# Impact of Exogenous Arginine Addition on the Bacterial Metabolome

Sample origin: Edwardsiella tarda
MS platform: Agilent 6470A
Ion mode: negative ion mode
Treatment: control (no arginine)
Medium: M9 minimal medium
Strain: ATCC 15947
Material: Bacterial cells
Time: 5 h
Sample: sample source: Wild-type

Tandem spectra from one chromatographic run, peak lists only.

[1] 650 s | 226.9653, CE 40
BEGIN PEAKS
(54.0241, 7)
(70.9979, 7)
(86.9924, 9)
(92.9945, 11)
(102.9871, 13)
(112.0913, 7)
(114.9870, 14)
(130.9822, 80)
(142.9906, 13)
(158.9772, 100)
(162.9983, 16)
(166.0775, 6)
(166.9911, 6)
(207.0062, 6)
(220.1148, 40)
END PEAKS

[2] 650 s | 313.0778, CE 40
BEGIN PEAKS
(63.9852, 6)
(74.9895, 33)
(91.0208, 100)
(93.0002, 7)
(115.9193, 10)
(152.9946, 6)
(252.9905, 11)
END PEAKS

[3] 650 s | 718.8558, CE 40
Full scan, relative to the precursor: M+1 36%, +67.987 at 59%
BEGIN PEAKS
(64.0704, 7)
(111.0759, 8)
(146.9602, 37)
(152.9944, 12)
(165.1142, 9)
(174.9554, 100)
(183.0801, 8)
(242.9442, 27)
(310.9325, 29)
(378.9193, 32)
(443.7163, 8)
(542.9047, 8)
(578.9362, 8)
(662.9104, 8)
END PEAKS

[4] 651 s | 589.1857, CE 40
BEGIN PEAKS
(112.9844, 100)
(115.9193, 7)
(116.9274, 3)
(130.9429, 4)
(180.9719, 17)
(217.8077, 2)
(248.9599, 50)
(316.9475, 25)
(384.9344, 3)
END PEAKS

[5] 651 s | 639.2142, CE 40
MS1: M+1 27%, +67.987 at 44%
BEGIN PEAKS
(78.9578, 10)
(110.9837, 5)
(112.9843, 20)
(167.0100, 10)
(185.0201, 2)
(267.2327, 100)
(268.2365, 4)
(335.2215, 3)
(435.2511, 49)
(436.2545, 3)
(503.2374, 27)
END PEAKS

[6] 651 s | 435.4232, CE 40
BEGIN PEAKS
(78.9578, 7)
(110.9840, 6)
(167.0104, 7)
(185.0213, 3)
(267.2331, 100)
(268.2362, 6)
END PEAKS

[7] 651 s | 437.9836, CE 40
BEGIN PEAKS
(78.9577, 14)
(110.9838, 11)
(112.9880, 2)
(167.0109, 7)
(168.0142, 2)
(169.0138, 4)
(185.0212, 3)
(221.2110, 8)
(267.2327, 48)
(268.2361, 55)
(268.2673, 3)
(269.2112, 7)
(269.2393, 100)
(270.2419, 8)
END PEAKS

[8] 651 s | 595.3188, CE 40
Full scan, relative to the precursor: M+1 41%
BEGIN PEAKS
(78.9579, 100)
(96.9683, 16)
(102.9555, 9)
(112.9839, 8)
(152.9946, 15)
(217.7773, 31)
(217.8082, 12)
(224.8619, 10)
(226.0359, 6)
(357.0885, 12)
(402.4813, 7)
(410.7415, 8)
(584.1748, 8)
(595.3183, 33)
END PEAKS

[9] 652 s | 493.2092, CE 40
BEGIN PEAKS
(78.9577, 21)
(94.0990, 3)
(110.9845, 4)
(112.9843, 5)
(117.0187, 3)
(152.9947, 19)
(165.8259, 3)
(167.0103, 3)
(196.0352, 4)
(227.2013, 23)
(228.2053, 16)
(255.2311, 4)
(257.2401, 4)
(267.2326, 100)
(268.2356, 25)
(295.2637, 11)
(296.2671, 15)
(425.2545, 11)
(435.2516, 22)
(493.2057, 28)
END PEAKS

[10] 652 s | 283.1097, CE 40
BEGIN PEAKS
(68.9498, 3)
(78.1073, 3)
(133.9719, 3)
(216.9888, 4)
(218.0331, 25)
(218.0599, 12)
(267.0781, 14)
(268.0859, 5)
(283.1100, 100)
END PEAKS

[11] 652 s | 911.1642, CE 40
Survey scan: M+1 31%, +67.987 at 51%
BEGIN PEAKS
(77.9034, 8)
(81.8824, 8)
(110.9841, 9)
(112.9844, 100)
(167.0105, 17)
(180.9720, 13)
(219.7565, 19)
(219.7829, 39)
(248.9597, 23)
(267.2319, 90)
(435.2546, 20)
(503.2375, 47)
(513.5234, 11)
(571.2332, 12)
(639.2114, 11)
(695.0373, 9)
(814.7946, 11)
END PEAKS

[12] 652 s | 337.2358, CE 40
BEGIN PEAKS
(87.0073, 15)
(132.9783, 21)
(200.9303, 12)
(219.9668, 82)
(269.2487, 100)
(337.2372, 77)
END PEAKS

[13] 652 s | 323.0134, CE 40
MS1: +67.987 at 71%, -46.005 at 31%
BEGIN PEAKS
(74.0137, 25)
(83.1032, 23)
(99.9072, 27)
(178.9917, 50)
(198.9987, 49)
(216.9897, 33)
(219.9333, 36)
(219.9751, 26)
(224.8560, 43)
(255.2334, 100)
(286.1146, 34)
END PEAKS

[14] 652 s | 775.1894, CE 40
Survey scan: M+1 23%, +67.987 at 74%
BEGIN PEAKS
(78.9578, 8)
(89.9248, 5)
(112.9842, 62)
(118.8498, 5)
(164.0435, 6)
(167.0101, 12)
(177.7801, 6)
(180.9721, 8)
(201.9103, 6)
(205.1588, 12)
(218.7663, 4)
(248.9579, 5)
(267.2329, 100)
(396.2692, 6)
(411.3102, 5)
(435.2529, 17)
(503.2383, 49)
(571.2196, 7)
(719.6304, 5)
END PEAKS

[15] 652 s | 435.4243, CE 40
BEGIN PEAKS
(78.9578, 8)
(110.9839, 6)
(167.0104, 7)
(185.0212, 3)
(267.2330, 100)
(268.2361, 5)
END PEAKS

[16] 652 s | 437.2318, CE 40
BEGIN PEAKS
(78.9577, 15)
(80.9619, 3)
(110.9839, 10)
(164.9259, 3)
(167.0101, 9)
(168.0148, 2)
(169.0148, 4)
(185.0210, 3)
(267.2328, 59)
(268.2032, 2)
(268.2362, 48)
(269.2109, 11)
(269.2393, 100)
END PEAKS

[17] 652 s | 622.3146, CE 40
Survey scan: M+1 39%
BEGIN PEAKS
(55.0492, 3)
(60.9910, 3)
(78.9578, 34)
(96.9684, 4)
(112.9841, 4)
(117.1405, 3)
(138.0083, 3)
(140.9449, 3)
(152.9947, 100)
(166.0481, 3)
(196.0374, 4)
(218.2023, 13)
(218.2291, 19)
(267.2314, 18)
(354.0762, 6)
(460.2605, 3)
(548.1965, 3)
(570.5942, 3)
(622.3163, 22)
END PEAKS

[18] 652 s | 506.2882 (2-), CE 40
BEGIN PEAKS
(78.9577, 20)
(134.8373, 8)
(152.9946, 56)
(157.6746, 7)
(157.7726, 8)
(163.9768, 7)
(227.2007, 14)
(253.2161, 27)
(255.2336, 22)
(267.2328, 100)
(268.2368, 31)
(269.2398, 11)
(281.2493, 33)
(295.2635, 19)
(438.2604, 24)
(506.2894, 52)
(695.6367, 10)
(731.4887, 8)
(741.9731, 9)
END PEAKS

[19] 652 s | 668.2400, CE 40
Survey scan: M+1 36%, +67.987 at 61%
BEGIN PEAKS
(76.9169, 8)
(78.9577, 15)
(112.9842, 21)
(115.9190, 9)
(196.0376, 9)
(224.8595, 11)
(241.1211, 7)
(266.9908, 10)
(267.2325, 100)
(288.7696, 7)
(375.1662, 7)
(414.9071, 7)
(464.2779, 58)
(532.2681, 16)
END PEAKS

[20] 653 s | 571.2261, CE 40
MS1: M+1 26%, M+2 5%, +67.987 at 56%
BEGIN PEAKS
(78.9577, 7)
(110.9840, 6)
(112.9845, 5)
(167.0105, 8)
(185.0215, 3)
(267.2327, 100)
(268.2365, 3)
(435.2513, 48)
(436.2560, 2)
(503.2386, 22)
END PEAKS

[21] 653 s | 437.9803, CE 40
BEGIN PEAKS
(78.9578, 19)
(80.9619, 3)
(110.9840, 10)
(112.9880, 4)
(167.0106, 7)
(168.0141, 4)
(169.0149, 5)
(185.0215, 4)
(187.0254, 2)
(267.2326, 54)
(267.2654, 3)
(268.2362, 51)
(269.2112, 9)
(269.2394, 100)
(270.2426, 8)
END PEAKS

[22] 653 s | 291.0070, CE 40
BEGIN PEAKS
(86.9852, 31)
(112.9842, 100)
(154.9726, 20)
(166.9923, 11)
(186.9986, 20)
(202.9916, 8)
(204.9861, 8)
(207.0043, 11)
(222.9609, 17)
(222.9990, 10)
(240.9894, 9)
(276.3273, 8)
(276.8706, 7)
END PEAKS

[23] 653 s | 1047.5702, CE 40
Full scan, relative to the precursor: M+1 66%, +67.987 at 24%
BEGIN PEAKS
(78.9578, 59)
(96.9684, 6)
(112.9843, 21)
(115.9194, 5)
(130.9434, 4)
(150.9796, 3)
(152.9947, 100)
(196.0373, 3)
(224.8502, 2)
(224.8733, 2)
(246.0759, 2)
(248.9605, 8)
(267.2326, 95)
(267.2655, 4)
(268.2367, 6)
(292.0580, 3)
(316.9478, 4)
(376.8596, 2)
(433.7318, 2)
(435.2532, 3)
(528.4496, 2)
(560.2996, 8)
(639.2201, 4)
(1047.5686, 45)
END PEAKS

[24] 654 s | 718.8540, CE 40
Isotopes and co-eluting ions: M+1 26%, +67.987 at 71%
BEGIN PEAKS
(68.9225, 7)
(78.9579, 8)
(112.9839, 9)
(136.8833, 8)
(146.9602, 33)
(158.1691, 7)
(174.9550, 100)
(218.7567, 11)
(242.9427, 26)
(310.9307, 25)
(326.6662, 7)
(336.2867, 8)
(372.9283, 8)
(378.9183, 21)
(713.5764, 9)
END PEAKS

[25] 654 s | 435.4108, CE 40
BEGIN PEAKS
(78.9577, 7)
(110.9839, 6)
(167.0104, 7)
(185.0214, 2)
(267.2330, 100)
(268.2361, 6)
END PEAKS

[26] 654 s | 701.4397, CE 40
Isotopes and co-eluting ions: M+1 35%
BEGIN PEAKS
(78.9576, 23)
(112.9842, 9)
(188.0920, 9)
(214.0505, 8)
(219.0197, 71)
(227.2012, 100)
(255.2316, 73)
(267.2325, 97)
(298.8190, 8)
(633.4542, 34)
END PEAKS

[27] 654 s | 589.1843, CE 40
BEGIN PEAKS
(112.9844, 100)
(115.9195, 6)
(130.9431, 5)
(180.9721, 16)
(217.7460, 6)
(248.9600, 50)
(316.9473, 25)
(384.9352, 3)
END PEAKS

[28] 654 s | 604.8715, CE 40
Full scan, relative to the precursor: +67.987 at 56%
BEGIN PEAKS
(78.9583, 51)
(112.9841, 100)
(115.9197, 16)
(116.9274, 18)
(152.9945, 62)
(214.8216, 13)
(227.2027, 43)
(248.9608, 34)
(267.2344, 57)
(268.2369, 28)
(282.1472, 14)
(316.9489, 15)
(355.1806, 15)
(572.2985, 18)
END PEAKS

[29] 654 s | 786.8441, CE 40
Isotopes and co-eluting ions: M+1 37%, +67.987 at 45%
BEGIN PEAKS
(146.9604, 37)
(161.0851, 11)
(170.9499, 12)
(174.9550, 100)
(216.0877, 11)
(242.9443, 38)
(310.9317, 19)
(343.6949, 12)
(378.9199, 38)
(446.9059, 12)
(539.4031, 12)
(694.9316, 16)
END PEAKS

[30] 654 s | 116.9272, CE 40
BEGIN PEAKS
(99.9245, 18)
(100.9246, 4)
(101.9231, 1)
(116.9276, 100)
END PEAKS
